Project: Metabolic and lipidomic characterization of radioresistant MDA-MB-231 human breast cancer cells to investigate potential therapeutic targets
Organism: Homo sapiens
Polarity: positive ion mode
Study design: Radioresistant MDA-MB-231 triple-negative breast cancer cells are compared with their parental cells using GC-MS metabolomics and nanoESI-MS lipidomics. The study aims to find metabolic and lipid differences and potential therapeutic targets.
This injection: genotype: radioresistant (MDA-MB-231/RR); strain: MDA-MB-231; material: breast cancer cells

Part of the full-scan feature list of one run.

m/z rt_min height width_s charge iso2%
592.1 0.63 3.0e4 4 - -
718.5 0.63 2.8e4 3 - -
1168.4 0.63 2.3e4 5 - -
581.4 0.63 2.2e4 2 - -
707.6 0.63 2.0e4 2 - -
835.8 0.63 2.3e4 1 - -
762.6 0.63 3.4e4 8 - -
944.1 0.63 2.4e4 3 - -
811.4 0.63 2.4e4 7 - -
580.5 0.63 2.3e4 2 - -
985.7 0.63 2.6e4 3 - -
813.7 0.63 2.4e4 1 - -
733.5 0.64 3.7e4 1 - -
834.1 0.64 3.2e4 9 - -
813.9 0.64 2.9e4 2 - -
624.2 0.64 2.5e4 6 - -
679.9 0.64 2.1e4 3 - -
627.0 0.64 3.9e4 4 1 -
798.2 0.64 2.9e4 11 - -
676.2 0.64 2.5e4 3 - -
580.1 0.64 2.2e4 3 - -
617.1 0.64 2.0e4 9 - -
734.5 0.64 3.4e4 8 1 -
815.6 0.64 2.8e4 5 - -
623.2 0.64 2.6e4 6 - -
639.3 0.64 2.5e4 18 - -
945.2 0.64 2.1e4 2 1 -
706.4 0.64 2.1e4 8 - -
592.5 0.64 4.5e4 7 - -
585.1 0.64 3.4e4 1 - -
1036.0 0.64 2.9e4 7 - -
759.4 0.64 2.8e4 4 - -
822.9 0.64 2.8e4 8 - -
794.6 0.64 2.7e4 5 - -
775.0 0.64 2.7e4 2 - -
730.2 0.64 2.5e4 2 - -
775.9 0.64 2.4e4 6 - -
734.0 0.64 2.2e4 1 - -
798.0 0.64 2.2e4 5 - -
1034.1 0.64 2.1e4 9 - -
579.2 0.65 3.8e4 2 - -
827.0 0.65 2.2e4 7 - -
580.6 0.65 2.2e4 1 - -
816.5 0.65 3.7e4 1 - -
576.8 0.65 3.6e4 9 - -
611.5 0.65 3.3e4 2 - -
815.0 0.65 3.3e4 4 - -
768.4 0.65 2.9e4 8 - -
896.7 0.65 3.2e4 4 - -
504.5 0.65 2.4e4 7 - -
584.6 0.65 2.4e4 1 - -
918.0 0.65 2.1e4 1 - -
563.3 0.65 4.3e4 4 - -
732.2 0.65 3.8e4 1 - -
815.4 0.65 3.8e4 5 - -
758.2 0.65 3.4e4 8 - -
824.5 0.65 2.6e4 1 - -
783.7 0.65 2.6e4 11 - -
685.0 0.65 2.5e4 9 - -
777.2 0.65 2.5e4 5 - -
1039.7 0.65 2.3e4 4 - -
721.5 0.65 2.8e4 2 - -
564.3 0.65 2.8e4 7 - -
1037.4 0.65 2.5e4 7 - -
718.5 0.65 2.5e4 1 - -
824.0 0.65 2.2e4 3 - -
704.5 0.65 2.2e4 3 - -
823.0 0.65 2.1e4 3 - -
1087.8 0.65 2.0e4 2 - -
833.5 0.66 2.4e4 1 - -
747.5 0.66 2.3e4 8 - -
774.1 0.66 2.3e4 5 - -
522.6 0.66 2.2e4 5 - -
606.9 0.66 2.8e4 5 - -
686.1 0.66 2.3e4 6 - -
639.6 0.66 2.1e4 3 - -
564.2 0.66 2.9e4 6 - -
762.9 0.66 2.4e4 4 - -
778.2 0.66 2.1e4 7 - -
641.4 0.66 3.3e4 3 - -
796.4 0.66 2.8e4 10 - -
614.8 0.66 2.5e4 12 - -
597.1 0.66 2.4e4 3 1 -
596.8 0.66 2.2e4 5 - -
1168.3 0.66 2.2e4 4 - -
1037.0 0.66 2.1e4 2 - -
1058.5 0.66 2.1e4 4 - -
746.5 0.66 3.7e4 4 - -
626.8 0.66 3.3e4 17 - -
774.6 0.66 3.2e4 9 - -
782.5 0.66 2.8e4 5 - -
575.7 0.66 2.3e4 1 - -
537.4 0.66 2.1e4 3 - -
596.4 0.66 2.1e4 5 - -
1008.6 0.66 2.0e4 2 - -
761.2 0.67 4.4e4 2 - -
784.5 0.67 3.8e4 12 - -
816.2 0.67 3.3e4 15 - -
626.3 0.67 3.1e4 4 - -
624.7 0.67 3.0e4 9 - -
